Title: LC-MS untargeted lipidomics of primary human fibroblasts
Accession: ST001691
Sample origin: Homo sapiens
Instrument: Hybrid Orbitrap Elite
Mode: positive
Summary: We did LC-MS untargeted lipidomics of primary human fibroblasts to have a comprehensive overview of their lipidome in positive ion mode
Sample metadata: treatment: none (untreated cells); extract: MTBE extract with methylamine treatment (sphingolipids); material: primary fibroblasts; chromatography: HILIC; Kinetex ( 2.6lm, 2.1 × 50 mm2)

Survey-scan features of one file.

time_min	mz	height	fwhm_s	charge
0.39	287.081	2.6e5	40	-
0.69	852.801	3.8e5	3	1
0.69	880.833	2.5e5	3	1
0.69	824.770	1.9e5	3	1
0.69	1277.354	7.7e4	4	1
0.69	876.802	5.5e4	3	1
0.69	908.864	5.2e4	3	-
0.69	873.267	4.8e4	2	-
0.69	902.818	4.8e4	3	-
0.69	947.286	4.8e4	3	1
0.69	904.833	4.5e4	3	-
0.69	850.786	4.3e4	4	1
0.69	1426.393	3.7e4	4	-
0.69	1350.373	3.7e4	4	1
0.69	848.770	3.1e4	2	1
0.69	1500.411	3.0e4	4	-
0.69	900.802	2.8e4	2	-
0.69	1279.334	2.7e4	3	1
0.69	796.739	2.7e4	2	-
0.69	874.785	2.6e4	2	-
0.70	403.232	6.9e5	4	-
0.70	758.222	4.9e5	4	1
0.70	721.507	4.6e5	4	1
0.70	832.241	3.3e5	3	1
0.70	708.512	2.3e5	3	1
0.70	906.260	2.2e5	3	1
0.70	980.278	1.7e5	3	1
0.70	1054.297	1.4e5	3	1
0.70	1128.316	1.2e5	3	1
0.70	908.239	1.0e5	3	1
0.70	834.220	9.6e4	3	1
0.70	982.258	8.7e4	3	1
0.70	1202.335	8.6e4	4	1
0.70	736.543	7.0e4	3	1
0.70	1056.277	5.8e4	3	-
0.70	1276.354	5.6e4	4	-
0.70	1021.305	4.2e4	3	1
0.70	1130.296	3.7e4	4	1
0.70	673.421	3.1e4	3	-
0.70	850.252	3.1e4	3	-
0.70	722.527	3.0e4	3	-
0.70	1204.314	2.8e4	3	1
0.70	924.270	2.7e4	3	-
0.70	750.559	2.7e4	4	1
0.72	680.481	4.0e6	3	1
0.72	663.454	1.8e6	3	1
0.72	684.203	6.5e5	3	1
0.72	610.184	4.7e5	3	1
0.72	632.395	3.9e5	3	1
0.72	536.165	2.5e5	3	1
0.72	615.368	1.7e5	3	1
0.72	702.443	1.2e5	3	1
0.72	1342.928	1.1e5	3	1
0.72	760.202	8.5e4	4	1
0.72	686.183	8.3e4	3	1
0.72	670.468	7.1e4	3	1
0.72	612.163	5.8e4	3	-
0.72	642.437	4.9e4	2	-
0.72	394.347	4.6e4	3	-
0.72	702.214	3.6e4	3	-
0.73	403.233	8.7e6	2	1
0.73	361.222	2.2e6	2	1
0.73	329.160	7.9e5	2	1
0.73	448.291	7.6e5	3	1
0.73	527.337	4.3e5	4	1
0.73	461.286	3.3e5	3	1
0.73	1082.707	2.6e5	3	1
0.73	343.212	2.5e5	4	1
0.73	425.215	2.4e5	3	-
0.73	431.179	2.2e5	3	1
0.73	476.322	1.3e5	3	1
0.73	568.355	1.0e5	3	1
0.73	462.306	8.9e4	3	-
0.73	467.279	6.7e4	6	1
0.73	484.306	6.4e4	4	-
0.73	551.328	6.0e4	3	-
0.73	490.337	5.8e4	5	-
0.73	654.331	4.9e4	3	1
0.73	958.633	3.6e4	3	-
0.73	447.270	2.9e4	3	-
0.73	540.353	2.5e4	3	-
0.75	279.159	7.9e5	3	1
0.75	406.280	7.5e5	3	1
0.75	420.259	4.3e5	3	1
0.75	544.363	4.0e5	4	1
0.75	383.204	3.6e5	2	-
0.75	419.275	3.1e5	3	-
0.75	259.154	3.0e5	3	1
0.75	780.475	2.8e5	3	1
0.75	822.486	2.2e5	3	-
0.75	273.097	9.8e4	3	-
0.75	434.311	9.7e4	3	-
0.75	420.296	8.6e4	3	1
0.75	269.139	7.8e4	3	-
0.75	205.086	7.4e4	3	-
0.75	435.360	6.8e4	3	-
0.75	1040.696	6.3e4	3	1
0.75	343.154	5.7e4	4	-
0.75	585.390	4.5e4	4	1
0.75	287.149	4.4e4	4	-
0.75	217.034	4.4e4	3	-
0.75	319.190	4.1e4	6	-
0.75	213.076	3.9e4	3	-
0.75	385.259	3.6e4	3	-
0.75	402.285	2.6e4	4	-
0.76	361.222	4.1e6	3	1
0.76	378.249	1.9e6	3	1
0.76	904.543	1.0e5	3	1
0.76	991.555	7.5e4	4	1
0.76	358.186	6.4e4	2	-
0.76	379.248	4.9e4	4	-
0.76	339.180	4.6e4	3	-
0.76	332.149	4.3e4	3	-
0.76	1164.763	3.2e4	3	1
0.76	315.123	3.0e4	3	-
0.76	456.259	2.9e4	3	-
0.77	485.290	5.4e6	3	1
0.77	543.343	9.5e5	3	1
0.77	342.279	7.6e5	3	-
0.77	986.600	6.9e5	3	1
0.77	298.310	6.8e5	3	-
0.77	530.348	3.3e5	3	1
0.77	507.272	2.7e5	4	1
0.77	337.201	2.6e5	4	1
0.77	862.532	1.9e5	2	1
0.77	316.155	1.5e5	3	-
0.77	558.379	1.2e5	3	1
0.77	572.394	7.5e4	3	-
0.77	351.180	6.0e4	3	-
0.77	330.170	4.3e4	2	-
0.79	502.317	6.5e6	3	1
0.79	267.172	3.8e5	3	-
0.79	529.327	1.3e5	4	1
0.79	319.184	1.3e5	4	-
0.79	236.113	5.2e4	3	-
0.79	211.110	4.3e4	3	-
0.79	523.245	3.8e4	4	-
0.79	400.332	3.7e4	3	-
0.79	397.258	3.1e4	4	-
0.79	297.243	2.9e4	4	-
0.80	318.279	5.8e6	3	1
0.80	346.311	2.0e6	3	1
0.80	615.583	8.1e5	2	1
0.80	343.283	7.2e5	3	1
0.80	345.298	6.4e5	4	-
0.80	613.568	3.7e5	3	-
0.80	308.222	3.0e5	4	1
0.80	287.237	2.7e5	3	1
0.80	639.583	2.1e5	3	-
0.80	305.168	1.9e5	3	1
0.80	641.599	1.6e5	3	-
0.80	348.326	1.4e5	3	-
0.80	311.237	1.2e5	3	-
0.80	372.326	1.0e5	3	-
0.80	234.185	8.4e4	3	-
0.80	643.614	8.3e4	2	-
0.80	252.160	7.9e4	3	-
0.80	374.342	7.5e4	3	-
0.80	236.201	7.2e4	4	-
0.80	220.170	6.7e4	3	-
0.80	262.217	6.1e4	2	-
0.80	370.311	5.4e4	3	-
0.80	222.185	4.8e4	2	-
0.80	313.253	4.7e4	3	-
0.80	269.227	4.3e4	3	-
0.80	354.373	4.3e4	3	-
0.80	248.201	4.2e4	4	-
0.80	334.311	4.2e4	3	-
0.80	203.180	4.2e4	3	-
0.80	352.358	3.8e4	3	-
0.80	306.300	3.7e4	3	-
0.80	210.185	3.6e4	11	-
0.80	289.274	3.5e4	4	-
0.80	224.201	3.4e4	10	-
0.80	260.201	3.3e4	3	-
0.80	402.348	3.2e4	3	-
0.80	356.364	3.2e4	4	-
0.80	250.217	2.6e4	6	-
0.81	298.310	1.2e7	3	1
0.81	296.295	7.4e6	4	1
0.81	567.583	5.3e6	3	1
0.81	595.614	3.0e6	3	1
0.81	565.567	2.8e6	3	1
0.81	593.599	2.7e6	3	1
0.81	282.279	7.2e5	2	-
0.81	591.583	7.0e5	3	1
0.81	316.264	3.7e5	4	1
0.81	587.551	2.2e5	3	1
0.81	322.311	1.8e5	3	1
0.81	324.326	1.7e5	4	-
0.81	321.298	1.2e5	3	-
0.81	326.342	1.1e5	4	-
0.81	589.567	8.3e4	3	-
0.81	208.170	5.0e4	4	-
0.81	332.280	4.9e4	3	-
0.81	332.216	4.0e4	4	-
0.81	312.326	3.7e4	3	-
0.81	621.630	3.5e4	3	-
0.81	264.232	2.5e4	3	-
0.83	270.279	2.3e7	3	1
0.83	539.551	4.8e6	3	1
0.83	294.279	1.4e6	4	1
0.83	268.264	1.3e6	3	1
0.83	551.551	1.0e6	2	1
0.83	563.551	7.3e5	3	1
0.83	579.582	7.2e5	3	1
0.83	242.248	6.1e5	4	1
0.83	284.295	4.9e5	3	1
0.83	292.227	4.9e5	3	1
0.83	537.535	3.4e5	3	1
0.83	310.310	2.9e5	3	1
0.83	312.290	2.8e5	3	1
0.83	553.566	1.9e5	3	1
0.83	577.567	1.8e5	3	1
0.83	607.614	1.2e5	3	-
0.83	511.519	9.6e4	2	-
0.83	318.200	8.7e4	3	-
0.83	561.535	8.5e4	2	-
0.83	581.598	7.0e4	3	-
0.83	549.534	6.1e4	3	-
0.83	387.193	5.7e4	3	-
0.83	236.165	5.7e4	4	-
0.83	338.342	5.3e4	4	-
0.83	331.147	5.0e4	4	-
0.83	266.248	4.7e4	4	-
0.83	263.121	3.3e4	3	-
0.83	348.287	3.3e4	3	-
0.83	304.184	2.6e4	3	-
0.84	324.290	1.9e6	3	1
0.84	326.305	7.8e5	3	1
0.84	256.264	6.1e5	3	1
0.84	318.240	3.7e5	5	1
0.84	283.282	3.7e5	3	-
0.84	310.274	2.3e5	3	1
0.84	307.263	1.5e5	2	1
0.84	387.180	1.2e5	3	1
0.84	333.290	1.1e5	2	-
0.84	404.207	7.9e4	4	-
0.84	284.258	6.8e4	2	-
0.84	352.321	6.2e4	3	-
0.84	525.534	5.7e4	3	-
0.84	310.222	5.5e4	2	-
0.84	346.272	5.4e4	2	-
0.84	336.326	5.3e4	5	-
0.84	350.326	5.3e4	4	-
0.84	313.274	5.1e4	5	-
0.84	321.259	4.0e4	7	-
0.84	214.217	3.6e4	2	-
0.84	382.343	3.5e4	3	-
0.84	441.368	3.4e4	2	-
0.84	272.222	3.2e4	6	-
0.84	307.248	2.9e4	7	-
0.84	384.358	2.5e4	7	-
0.86	296.259	1.1e7	5	1
0.86	280.263	5.4e6	2	1
0.86	298.274	4.3e6	3	1
0.86	308.295	1.4e6	7	1
0.86	279.232	1.3e6	3	1
0.86	263.237	7.4e5	3	1
0.86	290.212	5.2e5	4	1
0.86	305.259	4.7e5	4	-
0.86	354.312	3.1e5	7	1
0.86	591.509	2.4e5	2	1
0.86	413.337	2.2e5	3	-
0.86	251.237	1.6e5	4	1
0.86	328.285	1.4e5	4	1
0.86	281.248	9.9e4	3	-
0.86	340.285	9.9e4	7	-
0.86	613.490	5.5e4	2	-
0.86	340.296	5.2e4	7	-
0.86	567.545	4.8e4	4	-
0.86	595.576	4.7e4	4	1
0.86	233.226	4.4e4	5	-
0.86	253.253	4.2e4	3	-
0.86	212.201	3.6e4	7	-
0.86	615.506	3.3e4	7	-
0.86	238.217	2.6e4	10	-
0.87	294.243	8.3e5	5	-
0.87	278.248	6.7e5	4	-
0.87	593.525	4.0e5	7	1
0.87	270.243	1.8e5	5	-
0.87	214.180	1.2e5	4	-
0.87	291.268	8.1e4	7	1
0.87	314.305	3.9e4	7	-
0.87	243.211	3.6e4	9	-
0.87	399.322	2.5e4	13	-
0.88	280.264	9.7e6	4	1
0.88	595.541	4.4e5	6	1
0.88	245.226	2.8e5	7	1
0.88	320.256	2.0e5	10	-
0.88	268.227	7.8e4	7	1
0.88	577.530	6.4e4	7	1
0.88	322.274	5.6e4	13	-
0.88	623.572	4.5e4	6	1
0.88	256.227	4.1e4	7	-
0.88	296.265	4.1e4	5	-
0.88	296.252	3.6e4	5	-
0.88	244.191	3.4e4	6	-
0.88	230.175	2.9e4	8	-
0.88	254.212	2.6e4	7	-
0.90	279.232	6.2e5	7	-
0.90	228.196	2.1e5	5	1
0.90	298.266	5.6e4	4	-
0.90	240.196	4.1e4	7	1
0.91	294.243	6.5e5	7	-
0.91	261.221	1.7e5	11	1
0.91	280.260	1.2e5	8	1
0.91	369.348	9.9e4	7	1
0.91	242.212	6.1e4	7	1
0.91	342.311	4.7e4	9	1
0.91	286.274	3.5e4	11	-
0.91	295.227	3.3e4	11	-
0.91	617.523	2.8e4	7	1
0.91	293.211	2.6e4	14	-
0.92	312.253	4.9e5	9	1
0.92	200.165	2.7e5	3	-
0.92	341.316	1.5e5	6	1
0.92	342.300	1.0e5	8	1
0.92	279.251	9.3e4	9	1
0.92	252.232	7.7e4	10	1
0.92	611.536	6.6e4	8	1
0.92	383.363	6.3e4	7	1
0.92	609.520	5.3e4	12	1
0.92	280.272	5.2e4	4	1
0.92	355.332	3.7e4	7	1
0.92	300.290	3.5e4	7	-
0.92	607.504	2.7e4	12	-
0.94	314.269	6.3e5	7	1
0.94	214.180	3.3e5	7	1
0.94	310.238	2.3e5	15	-
0.94	356.327	2.2e5	10	-
0.94	371.363	1.9e5	8	1
0.94	371.290	1.8e5	12	1
0.94	385.379	1.4e5	8	1
0.94	254.248	1.1e5	9	1
0.94	277.216	1.1e5	15	-
0.94	280.267	1.1e5	11	1
0.94	336.251	9.6e4	9	1
0.94	357.348	8.6e4	8	1
0.94	334.235	6.6e4	10	1
0.94	272.259	4.3e4	9	-
0.94	280.255	3.6e4	7	-
0.94	216.159	2.7e4	6	-
0.95	228.196	2.1e5	7	-
0.95	295.246	1.1e5	13	-
0.95	202.144	2.5e4	7	-
0.96	343.332	3.5e5	7	1
0.98	281.270	3.3e4	8	-
0.99	359.327	1.6e5	8	1
0.99	372.322	6.4e4	9	-
0.99	355.212	3.5e4	5	-
1.01	207.159	5.3e4	5	-
1.01	401.374	4.8e4	10	1
1.01	259.238	4.8e4	8	-
1.01	353.243	4.7e4	8	-
1.01	357.275	3.7e4	9	-
1.01	373.342	3.5e4	11	-
1.01	273.254	2.8e4	7	-
1.01	401.337	2.6e4	16	1
1.02	200.165	4.0e5	7	1
1.02	357.311	8.0e4	9	1
1.02	387.358	7.3e4	18	1
1.02	249.170	4.4e4	6	-
1.02	370.306	4.3e4	11	1
1.02	245.222	4.0e4	9	-
1.02	231.159	2.7e4	6	-
1.02	371.327	2.7e4	10	-
1.03	344.316	1.8e5	5	1
1.03	385.342	5.2e4	10	-
1.03	373.306	5.0e4	16	1
1.03	271.202	4.9e4	7	-
1.03	377.326	3.5e4	5	1
1.03	399.358	3.4e4	11	1
1.03	408.368	3.1e4	7	1
1.03	344.243	2.7e4	30	-
1.03	294.228	2.6e4	7	-
1.05	251.185	9.5e5	3	-
1.05	394.353	9.9e4	6	1
1.05	257.186	8.9e4	5	1
1.05	399.285	3.7e4	9	-
1.05	231.207	3.2e4	7	-
1.06	288.253	8.9e4	5	1
1.06	380.337	8.4e4	5	1
1.06	217.191	4.3e4	5	-
1.06	363.311	3.0e4	5	-
1.06	330.300	2.6e4	9	-
1.07	316.285	7.9e5	6	1
1.07	352.306	9.3e4	6	1
1.07	335.279	6.8e4	6	1
1.07	325.285	6.5e4	8	1
1.07	243.170	5.6e4	5	-
1.07	358.295	3.6e4	10	1
1.09	338.290	5.8e4	7	1
1.09	251.188	5.0e4	3	-
1.09	216.196	3.2e4	5	-
1.10	264.232	3.8e4	5	-
1.10	281.248	3.3e4	9	-
1.12	251.185	1.6e6	6	1
1.12	296.243	1.9e5	5	1
1.12	244.191	1.7e5	5	1
